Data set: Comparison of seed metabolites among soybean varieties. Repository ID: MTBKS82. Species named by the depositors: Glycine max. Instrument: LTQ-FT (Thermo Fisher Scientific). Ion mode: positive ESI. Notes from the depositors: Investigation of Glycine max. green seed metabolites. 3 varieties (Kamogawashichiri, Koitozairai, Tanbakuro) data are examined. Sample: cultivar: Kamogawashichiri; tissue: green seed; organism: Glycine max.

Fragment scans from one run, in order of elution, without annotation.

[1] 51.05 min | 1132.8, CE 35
[665.5:0.03]
[892.6:0.03]
[1101.5:1.00]
[1102.5:0.03]

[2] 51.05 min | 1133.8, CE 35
[1044.6:0.03]
[1101.5:1.00]
[1102.6:0.49]

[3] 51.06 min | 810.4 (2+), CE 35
[666.6:0.10]
[680.3:0.82]
[722.6:0.14]
[736.7:1.00]
[737.6:0.23]
[788.2:0.16]
[1065.7:0.14]
[1164.6:0.24]
[1165.6:0.12]
[1221.7:0.10]

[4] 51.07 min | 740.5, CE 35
[597.3:0.10]
[599.4:1.00]
[600.6:0.36]
[627.3:0.03]

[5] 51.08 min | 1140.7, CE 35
[1010.6:0.05]
[1081.6:1.00]
[1082.7:0.56]
[1083.6:0.20]
[1084.7:0.06]
[1121.7:0.35]
[1122.7:0.22]
[1123.7:0.08]

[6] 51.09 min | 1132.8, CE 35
[665.4:0.04]
[1101.5:1.00]
[1102.4:0.04]

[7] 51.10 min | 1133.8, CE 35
[1043.5:0.04]
[1101.5:1.00]
[1102.5:0.40]

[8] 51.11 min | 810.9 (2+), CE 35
[665.9:0.17]
[666.6:0.14]
[679.8:0.28]
[680.6:0.33]
[722.6:0.13]
[736.6:1.00]
[737.7:0.22]
[788.1:0.15]
[793.6:0.09]
[1164.6:0.20]

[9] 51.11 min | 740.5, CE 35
[597.6:0.08]
[599.5:1.00]
[600.5:0.31]

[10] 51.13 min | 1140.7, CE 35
[1010.6:0.05]
[1053.6:0.04]
[1081.7:1.00]
[1082.7:0.59]
[1083.7:0.20]
[1084.7:0.07]
[1111.7:0.04]
[1121.7:0.39]
[1122.7:0.19]
[1123.7:0.10]

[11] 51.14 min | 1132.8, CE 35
[1043.4:0.04]
[1100.9:0.06]
[1101.5:1.00]
[1102.4:0.04]

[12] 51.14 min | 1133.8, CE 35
[1043.4:0.03]
[1101.4:1.00]
[1102.5:0.56]

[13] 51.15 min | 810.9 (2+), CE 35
[666.1:0.21]
[680.0:0.58]
[722.7:0.22]
[736.6:1.00]
[737.6:0.22]
[787.9:0.10]
[788.7:0.13]
[1164.7:0.22]
[1165.7:0.12]
[1221.7:0.11]

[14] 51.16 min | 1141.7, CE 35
[1010.6:0.04]
[1053.7:0.04]
[1081.7:1.00]
[1082.7:0.66]
[1083.7:0.20]
[1084.7:0.08]
[1121.7:0.38]
[1122.7:0.20]
[1123.7:0.10]
[1124.7:0.04]

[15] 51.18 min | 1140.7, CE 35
[1010.6:0.07]
[1053.6:0.03]
[1081.7:1.00]
[1082.7:0.57]
[1083.6:0.22]
[1084.7:0.05]
[1111.7:0.04]
[1121.7:0.39]
[1122.8:0.21]
[1123.8:0.06]

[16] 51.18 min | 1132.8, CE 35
[665.3:0.04]
[1101.5:1.00]
[1102.6:0.04]

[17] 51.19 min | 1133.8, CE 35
[1101.4:1.00]
[1102.5:0.57]

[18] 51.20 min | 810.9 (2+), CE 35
[665.9:0.13]
[679.9:0.33]
[680.5:0.27]
[722.8:0.15]
[736.7:1.00]
[737.7:0.10]
[788.3:0.15]
[1164.6:0.17]
[1165.6:0.10]
[1221.6:0.10]

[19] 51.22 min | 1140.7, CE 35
[1010.7:0.04]
[1053.6:0.04]
[1081.7:1.00]
[1082.7:0.55]
[1083.7:0.21]
[1084.6:0.06]
[1121.7:0.39]
[1122.7:0.26]
[1123.7:0.08]
[1124.7:0.03]

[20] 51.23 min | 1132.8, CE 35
[1043.4:0.04]
[1100.9:0.06]
[1101.5:1.00]
[1102.5:0.08]

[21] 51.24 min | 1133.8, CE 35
[1043.5:0.05]
[1101.4:1.00]
[1102.5:0.50]

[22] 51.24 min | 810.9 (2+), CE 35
[679.9:0.34]
[680.6:0.33]
[722.8:0.12]
[736.6:1.00]
[737.6:0.17]
[788.2:0.13]
[793.3:0.10]
[1164.6:0.18]
[1165.6:0.09]
[1221.7:0.12]

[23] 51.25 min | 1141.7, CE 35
[1010.7:0.06]
[1053.7:0.04]
[1081.7:1.00]
[1082.7:0.65]
[1083.7:0.25]
[1084.6:0.08]
[1121.7:0.39]
[1122.6:0.26]
[1123.7:0.12]
[1124.6:0.04]

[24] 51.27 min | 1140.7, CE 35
[1010.6:0.05]
[1054.6:0.03]
[1081.7:1.00]
[1082.6:0.54]
[1083.7:0.22]
[1084.7:0.08]
[1121.7:0.39]
[1122.6:0.21]
[1123.7:0.07]
[1124.6:0.03]

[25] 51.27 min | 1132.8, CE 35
[1043.7:0.05]
[1101.5:1.00]
[1102.7:0.03]

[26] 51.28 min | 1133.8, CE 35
[1043.6:0.04]
[1101.5:1.00]
[1102.5:0.46]

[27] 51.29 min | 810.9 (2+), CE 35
[666.0:0.19]
[666.7:0.17]
[679.9:0.57]
[680.6:0.49]
[722.4:0.21]
[736.4:0.94]
[737.2:1.00]
[788.0:0.22]
[1164.6:0.34]
[1165.6:0.19]

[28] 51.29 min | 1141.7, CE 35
[1010.6:0.05]
[1081.7:1.00]
[1082.6:0.61]
[1083.7:0.26]
[1084.7:0.06]
[1111.7:0.04]
[1121.8:0.42]
[1122.7:0.24]
[1123.7:0.10]
[1124.7:0.03]

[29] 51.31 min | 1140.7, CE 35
[1010.6:0.04]
[1053.7:0.04]
[1081.0:0.06]
[1081.7:1.00]
[1082.7:0.64]
[1083.7:0.26]
[1084.7:0.07]
[1121.7:0.41]
[1122.6:0.24]
[1123.6:0.09]

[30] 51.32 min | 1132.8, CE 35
[665.3:0.03]
[1043.5:0.04]
[1101.5:1.00]
[1102.5:0.03]
